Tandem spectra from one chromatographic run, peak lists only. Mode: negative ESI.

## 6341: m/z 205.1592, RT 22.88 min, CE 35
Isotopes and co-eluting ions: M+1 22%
56.9946,"5"
65.0133,"1"
65.9972,"1"
74.9925,"1"
81.0445,"2"
82.0398,"1"
106.0399,"1"
109.0394,"1"
136.0508,"2"
138.9133,"1"
148.0508,"2"
148.9609,"2"
163.0615,"1"
164.0455,"1"
164.9386,"2"
178.0612,"3"
190.9182,"1"
205.1592,"100"

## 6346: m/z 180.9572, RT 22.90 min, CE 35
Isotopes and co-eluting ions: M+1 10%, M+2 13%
74.9926,"100"
82.0398,"3"
140.9646,"44"
158.9752,"15"
180.9572,"4"

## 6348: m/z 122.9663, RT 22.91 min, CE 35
56.9945,"16"
58.0286,"15"
59.9841,"4"
64.0180,"9"
65.0133,"29"
66.0085,"9"
67.0289,"6"
68.0129,"6"
79.0289,"6"
81.0446,"100"
82.0286,"26"
93.0445,"5"
94.9916,"4"
95.0125,"5"
95.0237,"4"
95.0602,"7"
96.0078,"5"
96.0444,"10"

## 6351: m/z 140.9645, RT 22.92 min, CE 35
63.9612,"6"
74.9926,"100"
99.0552,"6"
114.0087,"4"

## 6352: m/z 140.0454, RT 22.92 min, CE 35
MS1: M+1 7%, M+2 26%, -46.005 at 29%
63.9613,"5"
64.0864,"3"
74.9926,"100"
77.9720,"3"
82.0399,"57"
83.0240,"21"
83.8759,"3"
97.0393,"3"
98.0235,"8"
98.0347,"8"
130.0642,"3"
140.0455,"16"

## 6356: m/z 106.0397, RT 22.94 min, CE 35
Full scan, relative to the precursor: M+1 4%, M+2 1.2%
64.0180,"10"
65.0133,"16"
79.0289,"2"
106.0399,"100"

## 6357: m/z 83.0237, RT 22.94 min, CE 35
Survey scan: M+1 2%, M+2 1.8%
56.0004,"1"
65.0133,"2"
68.0004,"1"
83.0238,"100"

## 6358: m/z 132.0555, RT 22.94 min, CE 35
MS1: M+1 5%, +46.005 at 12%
50.0024,"4"
64.0180,"7"
65.0133,"14"
67.0289,"61"
77.0133,"5"
81.0445,"18"
90.0166,"3"
91.0289,"100"
105.0445,"33"
106.0398,"3"
132.0556,"85"

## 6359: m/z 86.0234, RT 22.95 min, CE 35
58.0286,"2"
68.0130,"4"
76.0852,"2"
81.9790,"2"
86.0235,"100"

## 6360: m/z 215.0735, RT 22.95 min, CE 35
65.9570,"11"
66.9648,"23"
74.9925,"5"
92.0493,"3"
93.0526,"3"
138.0388,"3"
142.9965,"3"
143.9998,"4"
144.0081,"4"
147.0998,"8"
148.9609,"37"
149.1155,"13"
158.0074,"2"
159.0105,"2"
174.9404,"9"
188.9536,"3"
192.9512,"5"
215.0735,"100"

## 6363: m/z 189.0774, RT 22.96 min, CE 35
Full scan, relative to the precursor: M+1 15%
56.9946,"7"
65.0133,"6"
65.9974,"4"
74.9926,"15"
81.0446,"3"
82.0400,"4"
90.9702,"6"
106.0400,"9"
109.0396,"3"
120.0554,"4"
121.0397,"4"
147.0667,"7"
148.0507,"7"
148.9610,"100"
149.9616,"6"
162.0665,"8"
174.9404,"9"
189.0775,"13"

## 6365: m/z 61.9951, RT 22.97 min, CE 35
60.9919,"1"
61.9871,"100"
61.9952,"53"

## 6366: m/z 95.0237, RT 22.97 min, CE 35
58.9707,"5"
68.0129,"7"
76.9688,"100"
95.0238,"11"

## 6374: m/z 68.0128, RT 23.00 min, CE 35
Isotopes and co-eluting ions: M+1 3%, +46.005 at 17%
50.0024,"36"
65.9973,"3"
68.0130,"100"

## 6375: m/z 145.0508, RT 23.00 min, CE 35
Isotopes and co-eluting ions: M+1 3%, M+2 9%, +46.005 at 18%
64.0180,"5"
65.0133,"8"
77.0132,"12"
91.0289,"3"
92.0241,"4"
104.0240,"5"
105.0319,"4"
118.0399,"100"
145.0509,"57"

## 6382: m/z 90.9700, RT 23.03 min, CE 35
50.0024,"19"
59.9661,"1"
64.0180,"4"
65.0133,"2"
74.9895,"11"
86.9521,"1"
90.9701,"100"

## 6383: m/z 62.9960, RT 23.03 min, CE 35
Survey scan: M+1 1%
60.9918,"1"
62.9961,"100"

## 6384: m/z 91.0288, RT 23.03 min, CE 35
50.0024,"21"
59.9661,"1"
64.0180,"5"
65.0133,"2"
74.9895,"11"
91.0289,"100"

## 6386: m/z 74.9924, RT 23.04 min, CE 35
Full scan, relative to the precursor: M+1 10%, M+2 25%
57.9922,"1"
59.9661,"1"
72.9918,"2"
74.9925,"100"

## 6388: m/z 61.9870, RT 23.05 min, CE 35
60.9919,"1"
61.9871,"100"
61.9952,"51"

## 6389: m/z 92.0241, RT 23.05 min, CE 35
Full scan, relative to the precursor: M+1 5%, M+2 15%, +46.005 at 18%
50.0024,"7"
65.0133,"100"
92.0241,"56"

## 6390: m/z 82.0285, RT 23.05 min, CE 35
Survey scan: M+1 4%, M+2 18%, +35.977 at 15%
55.0177,"1"
64.0180,"5"
65.9973,"10"
66.0085,"4"
82.0286,"100"

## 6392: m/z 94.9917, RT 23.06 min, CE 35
58.9707,"2"
68.0130,"4"
76.9688,"46"
94.9918,"100"

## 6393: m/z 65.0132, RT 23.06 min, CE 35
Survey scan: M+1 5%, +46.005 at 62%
64.0055,"2"
65.0133,"100"

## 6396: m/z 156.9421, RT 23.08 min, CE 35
65.0133,"4"
74.9926,"3"
90.9701,"100"
92.0493,"4"
93.0527,"19"
115.0290,"4"
130.0400,"12"
156.9428,"5"

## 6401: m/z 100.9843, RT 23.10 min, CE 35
56.9945,"63"
57.0334,"17"
58.0286,"100"
60.9919,"32"
74.9926,"20"
83.9928,"8"

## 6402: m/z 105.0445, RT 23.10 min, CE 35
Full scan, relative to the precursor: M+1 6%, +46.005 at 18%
64.0180,"25"
65.0133,"6"
78.0336,"2"
105.0446,"100"

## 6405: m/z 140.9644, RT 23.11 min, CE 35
63.9611,"7"
74.9926,"100"
99.0551,"6"
114.0087,"5"

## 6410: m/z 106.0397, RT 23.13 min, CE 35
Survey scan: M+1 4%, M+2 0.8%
64.0180,"11"
65.0133,"16"
65.0359,"1"
65.0488,"1"
65.0554,"1"
77.0566,"1"
79.0289,"1"
106.0398,"100"

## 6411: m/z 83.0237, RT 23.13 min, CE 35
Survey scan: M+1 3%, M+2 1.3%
65.0132,"3"
65.9973,"1"
68.0003,"1"
83.0238,"100"

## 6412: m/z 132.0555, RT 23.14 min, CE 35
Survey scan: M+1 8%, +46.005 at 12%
50.0024,"5"
58.0286,"4"
64.0180,"7"
65.0132,"18"
67.0289,"70"
77.0132,"6"
81.0445,"19"
90.0166,"4"
91.0289,"100"
105.0445,"35"
132.0556,"99"

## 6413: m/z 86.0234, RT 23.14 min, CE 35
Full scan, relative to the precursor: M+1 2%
54.9087,"1"
57.9922,"2"
58.0286,"1"
63.9665,"1"
68.0130,"3"
78.0249,"1"
86.0235,"100"

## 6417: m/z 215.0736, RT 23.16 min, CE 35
65.9570,"10"
66.9649,"23"
74.9926,"4"
92.0493,"2"
93.0527,"3"
138.0384,"2"
139.0420,"2"
142.9966,"3"
144.0000,"4"
144.0082,"5"
147.0999,"8"
148.9610,"39"
149.1155,"12"
159.0108,"2"
174.9405,"8"
188.9539,"4"
192.9512,"7"
215.0737,"100"

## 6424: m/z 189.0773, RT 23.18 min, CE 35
56.9946,"4"
65.0132,"7"
65.9973,"5"
74.9926,"17"
90.9701,"6"
91.0290,"4"
105.0446,"4"
106.0398,"9"
120.0556,"4"
121.0395,"5"
147.0665,"8"
148.0506,"12"
148.9609,"100"
149.9615,"6"
162.0299,"4"
162.0664,"10"
174.9404,"10"
189.0775,"10"

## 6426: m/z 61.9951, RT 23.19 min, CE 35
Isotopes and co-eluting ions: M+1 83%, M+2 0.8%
60.9919,"1"
61.9871,"100"
61.9952,"54"

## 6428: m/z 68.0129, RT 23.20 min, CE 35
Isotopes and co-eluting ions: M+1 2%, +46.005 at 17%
50.0024,"25"
65.9973,"3"
68.0130,"100"

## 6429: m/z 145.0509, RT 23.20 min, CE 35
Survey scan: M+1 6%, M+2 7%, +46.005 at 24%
64.0180,"4"
65.0133,"10"
77.0133,"13"
90.0085,"3"
91.0288,"4"
104.0243,"7"
105.0320,"5"
118.0399,"100"
119.0239,"3"
145.0510,"50"

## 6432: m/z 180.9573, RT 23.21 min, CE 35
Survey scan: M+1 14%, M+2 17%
74.9926,"100"
82.0399,"4"
140.9645,"45"
158.9753,"17"
180.9572,"3"

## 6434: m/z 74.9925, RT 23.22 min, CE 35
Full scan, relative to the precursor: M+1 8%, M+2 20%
57.9922,"1"
59.9661,"2"
72.9919,"2"
74.9926,"100"

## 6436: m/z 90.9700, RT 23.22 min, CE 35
50.0024,"14"
54.9119,"1"
59.9661,"1"
64.0180,"3"
65.0133,"1"
74.9895,"10"
90.9701,"100"

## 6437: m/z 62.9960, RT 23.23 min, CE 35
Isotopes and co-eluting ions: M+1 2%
62.9961,"100"

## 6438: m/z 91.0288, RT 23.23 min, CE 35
50.0024,"21"
59.9660,"1"
64.0180,"4"
65.0133,"2"
74.9895,"10"
91.0289,"100"

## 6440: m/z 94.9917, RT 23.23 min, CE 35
58.9707,"2"
68.0129,"5"
76.9688,"49"
94.9918,"100"

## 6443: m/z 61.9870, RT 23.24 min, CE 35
60.9919,"1"
61.9871,"100"
61.9952,"57"

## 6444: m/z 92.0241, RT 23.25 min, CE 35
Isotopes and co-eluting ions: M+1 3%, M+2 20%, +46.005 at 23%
50.0024,"6"
65.0133,"100"
92.0241,"56"

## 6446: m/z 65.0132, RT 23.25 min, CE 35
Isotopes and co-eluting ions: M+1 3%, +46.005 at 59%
64.0055,"3"
65.0133,"100"

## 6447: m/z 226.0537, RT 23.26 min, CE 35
57.0334,"75"
63.9612,"3"
64.9689,"3"
92.0492,"9"
141.0006,"31"
156.0116,"100"
172.0507,"4"
199.0619,"11"
219.2260,"6"
226.0540,"50"

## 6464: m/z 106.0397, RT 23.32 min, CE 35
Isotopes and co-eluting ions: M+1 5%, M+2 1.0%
58.0616,"1"
64.0181,"11"
65.0133,"15"
65.0873,"1"
65.0973,"1"
65.9973,"1"
79.0290,"1"
83.9857,"1"
106.0399,"100"

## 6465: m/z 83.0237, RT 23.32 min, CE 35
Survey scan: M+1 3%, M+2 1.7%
65.0134,"2"
65.9972,"1"
68.0005,"1"
83.0238,"100"

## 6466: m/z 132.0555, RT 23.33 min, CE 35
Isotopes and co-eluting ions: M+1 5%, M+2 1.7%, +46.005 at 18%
50.0024,"4"
64.0180,"7"
65.0133,"17"
67.0289,"69"
77.0132,"6"
81.0445,"18"
91.0289,"100"
105.0446,"30"
106.0399,"4"
132.0556,"82"

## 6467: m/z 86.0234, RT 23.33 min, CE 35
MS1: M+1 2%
57.9922,"3"
58.0286,"4"
59.0126,"3"
68.0130,"3"
86.0235,"100"

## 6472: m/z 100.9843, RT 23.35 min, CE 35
56.9946,"46"
57.0333,"15"
58.0286,"100"
60.9918,"20"
73.0282,"7"
73.0395,"9"
74.0234,"7"
74.9925,"11"
83.0238,"11"

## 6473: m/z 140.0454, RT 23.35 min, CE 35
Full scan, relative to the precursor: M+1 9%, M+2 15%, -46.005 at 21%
63.9612,"4"
65.9973,"5"
67.0291,"4"
74.9925,"79"
81.0445,"4"
82.0398,"100"
83.0238,"48"
97.0395,"6"
98.0235,"11"
98.0347,"13"
99.0189,"3"
99.0552,"4"
110.0347,"4"
112.0502,"4"
114.0085,"3"
140.0454,"18"

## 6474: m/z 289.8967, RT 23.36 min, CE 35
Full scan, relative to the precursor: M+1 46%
64.0848,"15"
68.0353,"17"
74.9926,"100"
75.8894,"15"
109.0632,"16"
116.9759,"14"
222.2224,"16"
223.9299,"30"
243.9217,"18"
256.9118,"41"
276.9084,"38"
289.8977,"52"

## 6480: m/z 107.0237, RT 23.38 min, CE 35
64.0055,"6"
65.0133,"100"
65.9973,"14"
66.0085,"6"

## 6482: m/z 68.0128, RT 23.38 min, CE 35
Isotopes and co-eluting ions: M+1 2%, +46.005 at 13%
50.0024,"38"
65.9973,"4"
68.0129,"100"

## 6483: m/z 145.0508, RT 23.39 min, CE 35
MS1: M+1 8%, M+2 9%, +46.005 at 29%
64.0180,"4"
65.0133,"10"
65.9972,"4"
77.0132,"11"
91.0289,"6"
103.0289,"3"
104.0241,"7"
105.0318,"5"
118.0399,"100"
119.0238,"3"
145.0509,"60"

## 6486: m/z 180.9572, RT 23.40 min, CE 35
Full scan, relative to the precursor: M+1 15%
74.9926,"100"
82.0398,"5"
140.9646,"46"
158.9753,"16"
180.9575,"4"

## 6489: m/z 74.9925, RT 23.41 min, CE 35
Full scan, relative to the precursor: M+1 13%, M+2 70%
57.9922,"2"
59.9660,"2"
72.9918,"3"
74.9925,"100"

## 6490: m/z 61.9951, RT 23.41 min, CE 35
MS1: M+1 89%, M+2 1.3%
60.9919,"1"
61.9871,"100"
61.9952,"61"

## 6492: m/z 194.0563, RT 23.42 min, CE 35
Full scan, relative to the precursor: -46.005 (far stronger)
65.9972,"53"
68.0129,"37"
81.0445,"52"
82.0285,"38"
82.0398,"53"
94.9918,"43"
96.0077,"39"
109.0394,"62"
123.0551,"52"
124.0503,"50"
125.0344,"58"
137.0345,"36"
153.9836,"37"
154.9588,"37"
164.0457,"40"
167.0453,"57"
176.0456,"46"
194.0564,"100"

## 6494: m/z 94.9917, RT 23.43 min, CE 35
58.9706,"3"
68.0129,"7"
76.9688,"54"
78.9176,"2"
94.9918,"100"

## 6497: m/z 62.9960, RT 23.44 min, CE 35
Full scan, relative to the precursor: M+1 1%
60.9919,"1"
62.9961,"100"

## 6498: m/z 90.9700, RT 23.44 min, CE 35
50.0024,"27"
59.9660,"2"
64.0180,"5"
65.0132,"2"
74.9895,"11"
90.9701,"100"

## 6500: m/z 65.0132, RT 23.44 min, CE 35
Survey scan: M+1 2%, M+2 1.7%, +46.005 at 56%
64.0055,"3"
65.0133,"100"

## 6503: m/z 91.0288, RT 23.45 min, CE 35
50.0024,"22"
59.8871,"1"
59.9659,"1"
59.9744,"1"
64.0055,"1"
64.0180,"5"
65.0132,"2"
74.9895,"9"
91.0289,"100"

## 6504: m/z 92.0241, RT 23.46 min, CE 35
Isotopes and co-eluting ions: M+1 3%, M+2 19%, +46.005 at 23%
50.0024,"5"
65.0133,"100"
92.0241,"51"

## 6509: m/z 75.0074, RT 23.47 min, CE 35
57.9922,"4"
59.9660,"3"
72.9919,"6"
75.0075,"100"

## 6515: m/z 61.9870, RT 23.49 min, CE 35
60.9919,"1"
61.9871,"100"
61.9952,"58"

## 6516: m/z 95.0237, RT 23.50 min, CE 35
58.9707,"5"
67.0289,"3"
68.0129,"15"
76.9688,"100"
78.9176,"4"
95.0238,"23"

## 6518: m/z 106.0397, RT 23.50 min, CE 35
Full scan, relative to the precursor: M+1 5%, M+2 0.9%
64.0180,"12"
65.0133,"16"
65.9973,"1"
79.0289,"1"
106.0399,"100"

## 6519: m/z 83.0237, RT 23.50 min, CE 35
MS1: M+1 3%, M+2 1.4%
65.0133,"4"
65.9973,"1"
68.0004,"2"
83.0239,"100"

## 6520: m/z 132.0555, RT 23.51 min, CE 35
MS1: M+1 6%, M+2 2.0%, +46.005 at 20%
50.0024,"4"
64.0181,"8"
65.0134,"17"
67.0290,"61"
77.0134,"8"
81.0447,"21"
91.0290,"100"
105.0447,"30"
132.0557,"80"

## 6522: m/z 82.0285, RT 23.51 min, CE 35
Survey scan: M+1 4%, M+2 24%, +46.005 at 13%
55.0177,"2"
64.0180,"6"
65.9973,"9"
66.0085,"2"
82.0286,"100"

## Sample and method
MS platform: Q Exactive
Study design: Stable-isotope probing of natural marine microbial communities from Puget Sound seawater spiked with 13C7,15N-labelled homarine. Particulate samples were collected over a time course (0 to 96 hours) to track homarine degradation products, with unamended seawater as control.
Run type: blank
Method: HILIC negative mode DDA
Dataset: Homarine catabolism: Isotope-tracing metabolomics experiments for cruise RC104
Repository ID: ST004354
